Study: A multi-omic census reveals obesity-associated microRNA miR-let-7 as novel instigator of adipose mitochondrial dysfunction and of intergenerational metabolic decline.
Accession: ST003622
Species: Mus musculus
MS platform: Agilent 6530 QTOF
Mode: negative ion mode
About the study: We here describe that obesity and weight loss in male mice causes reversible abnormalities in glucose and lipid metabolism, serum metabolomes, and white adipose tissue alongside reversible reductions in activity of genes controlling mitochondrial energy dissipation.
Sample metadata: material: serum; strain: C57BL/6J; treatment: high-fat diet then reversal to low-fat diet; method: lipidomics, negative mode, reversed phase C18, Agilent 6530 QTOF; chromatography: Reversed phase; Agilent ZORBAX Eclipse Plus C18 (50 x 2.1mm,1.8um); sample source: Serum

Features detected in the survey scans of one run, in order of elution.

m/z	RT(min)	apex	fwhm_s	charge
339.197	13.14	1.1e3	13	-
181.070	13.15	1.2e3	10	-
539.003	13.16	2.1e3	4	-
499.042	13.16	2.0e3	4	-
146.970	13.16	1.4e3	12	-
139.005	13.16	1.3e3	7	-
465.013	13.16	1.3e3	10	-
179.058	13.17	1.3e3	12	-
568.999	13.17	1.1e3	5	-
435.171	13.17	1.1e3	10	-
309.176	13.18	1.5e3	7	-
449.019	13.18	1.4e3	4	-
142.117	13.18	1.3e3	17	-
202.033	13.18	1.3e3	33	-
276.991	13.18	2.1e3	5	-
560.991	13.18	1.5e3	21	-
449.012	13.18	1.3e3	5	-
195.081	13.18	1.3e3	4	-
227.201	13.18	1.1e3	8	-
422.129	13.20	1.5e3	14	-
301.004	13.20	1.5e3	4	-
363.247	13.20	1.1e3	11	-
240.978	13.21	2.5e3	65	-
629.019	13.21	1.4e3	7	-
221.000	13.21	1.3e3	6	-
325.180	13.21	1.2e3	4	-
859.013	13.21	1.2e3	21	-
774.000	13.21	1.1e3	30	-
358.993	13.22	1.8e3	2	-
197.963	13.22	1.7e3	57	-
745.031	13.22	1.7e3	20	-
695.013	13.22	1.5e3	7	-
299.143	13.22	1.2e3	10	-
271.085	13.23	1.9e3	63	-
150.999	13.23	1.4e3	13	-
489.291	13.23	1.2e3	32	-
633.306	13.23	1.1e3	4	-
276.993	13.24	2.1e3	4	-
375.179	13.24	1.7e3	17	-
301.008	13.24	1.3e3	3	-
367.026	13.24	1.1e3	4	-
896.997	13.24	1.1e3	22	-
325.185	13.25	1.3e3	12	-
1012.990	13.25	1.2e3	20	-
611.003	13.26	2.6e3	49	-
726.975	13.26	1.2e3	20	-
465.019	13.27	1.1e3	11	-
445.994	13.27	1.1e3	4	-
155.007	13.27	2.5e3	4	-
373.200	13.27	1.4e3	38	-
456.024	13.27	1.2e3	7	-
850.998	13.27	1.1e3	56	-
155.028	13.28	1.7e3	24	-
449.014	13.28	1.4e3	3	-
303.001	13.29	1.3e3	32	-
800.020	13.29	1.3e3	37	-
169.062	13.29	1.3e3	4	-
170.008	13.29	1.1e3	16	-
233.031	13.30	1.7e3	10	-
311.166	13.30	1.7e3	48	-
352.211	13.30	1.5e3	5	-
102.934	13.30	1.5e3	20	-
179.060	13.30	1.3e3	7	-
276.990	13.31	2.2e3	3	-
629.018	13.31	1.4e3	5	-
1038.016	13.31	1.1e3	21	-
520.907	13.32	1.8e3	13	-
241.094	13.32	1.5e3	2	-
353.210	13.32	1.1e3	6	-
527.990	13.32	1.3e3	16	-
209.004	13.33	1.6e3	33	-
195.084	13.33	1.2e3	5	-
827.025	13.33	1.2e3	26	-
915.011	13.34	1.7e3	146	-
212.102	13.34	1.3e3	3	-
146.971	13.34	1.2e3	10	-
374.994	13.34	1.1e3	9	-
240.097	13.35	2.9e3	13	-
308.000	13.35	2.3e3	42	-
478.989	13.35	1.2e3	30	-
633.307	13.35	1.1e3	3	-
978.998	13.35	1.1e3	25	-
365.027	13.36	2.6e3	9	-
551.218	13.36	2.3e3	4	-
203.101	13.36	1.3e3	15	-
226.980	13.37	1.9e3	19	-
301.006	13.37	1.5e3	8	-
463.186	13.37	1.3e3	4	-
400.149	13.37	1.1e3	6	-
100.998	13.37	2.5e3	8	-
227.200	13.37	1.1e3	11	-
274.962	13.38	1.2e3	14	-
423.119	13.38	1.2e3	2	-
159.076	13.39	2.9e3	8	-
169.060	13.39	1.1e3	13	-
921.028	13.40	1.7e3	69	-
775.009	13.40	1.6e3	35	-
334.014	13.40	1.2e3	5	-
620.026	13.40	1.2e3	57	-
170.008	13.40	1.1e3	5	-
